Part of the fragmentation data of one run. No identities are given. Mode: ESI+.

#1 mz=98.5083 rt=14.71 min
top (> 60 %) | 86.9993 96.0058
mid (5–25 %) | 97.0082 87.9997 77.9930
low (≤ 5 %) | 95.0076 82.9911 90.9445 83.9919 91.9845

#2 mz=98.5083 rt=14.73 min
top (> 60 %) | 87.0000 96.0052
high (25–60 %) | 97.0052
mid (5–25 %) | 88.0020 96.1210
low (≤ 5 %) | 86.0042 78.9942 89.0077

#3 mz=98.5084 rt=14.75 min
top (> 60 %) | 86.9999
high (25–60 %) | 96.0048 97.0062
mid (5–25 %) | 77.9941 95.0115
low (≤ 5 %) | 92.9385 74.9289 90.9404 96.0854

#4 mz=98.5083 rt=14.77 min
top (> 60 %) | 96.0057 86.9998
mid (5–25 %) | 97.0071 87.9994 95.0071 77.9938
low (≤ 5 %) | 90.9432 87.0408 87.0693 86.9718

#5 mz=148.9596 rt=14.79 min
top (> 60 %) | 148.9601
mid (5–25 %) | 125.9632 116.9717 123.9606 131.9696 89.9339 129.9612 122.0099 102.9455 106.0247

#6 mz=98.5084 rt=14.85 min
top (> 60 %) | 86.9998 96.0062
mid (5–25 %) | 77.9949
low (≤ 5 %) | 97.0063 77.0184 90.9410 78.9948 95.0107

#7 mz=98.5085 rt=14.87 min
top (> 60 %) | 96.0059 87.0004
mid (5–25 %) | 97.0054 95.0080 86.0037
low (≤ 5 %) | 87.9986 77.9961 90.9396 78.9964 94.0071

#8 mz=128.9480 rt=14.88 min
top (> 60 %) | 128.9510
high (25–60 %) | 90.9451 125.0070 97.9481 105.0162
mid (5–25 %) | 125.9588 104.9967 100.9406 120.0189

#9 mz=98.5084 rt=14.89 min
top (> 60 %) | 87.0000 96.0059
mid (5–25 %) | 77.9932 97.0077
low (≤ 5 %) | 90.9439 88.9245 96.1298 87.9998 88.9454

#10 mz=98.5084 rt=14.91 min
top (> 60 %) | 86.9999 96.0052
mid (5–25 %) | 77.9951 90.9436
low (≤ 5 %) | 86.0038 88.0009 95.0085 91.8729 97.0050 88.0745

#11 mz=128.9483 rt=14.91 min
top (> 60 %) | 128.9496
mid (5–25 %) | 90.9413 105.9350 88.9278
low (≤ 5 %) | 107.9568

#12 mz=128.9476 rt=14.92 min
top (> 60 %) | 128.9498
mid (5–25 %) | 88.9717 118.9657 98.0104 90.9408 97.0182 106.9896 117.9437 118.9401

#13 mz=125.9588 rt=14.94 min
top (> 60 %) | 84.9557
high (25–60 %) | 115.9409
mid (5–25 %) | 114.0195 102.9663 102.9433 108.9595 114.0365 101.9402 116.9434 116.9700

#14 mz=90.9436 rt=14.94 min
top (> 60 %) | 86.9989 87.9999
high (25–60 %) | 88.0193
mid (5–25 %) | 90.9448 79.0140 89.0010

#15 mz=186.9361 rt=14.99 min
top (> 60 %) | 163.9387 181.9490
high (25–60 %) | 118.9407 159.9659 90.9442
mid (5–25 %) | 105.9298 125.9585 128.9463 146.9596 144.9695

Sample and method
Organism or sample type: Citrus sinensis
Acquired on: maXis 4G
Material: leaf
Extract: ethanol (100%)
Data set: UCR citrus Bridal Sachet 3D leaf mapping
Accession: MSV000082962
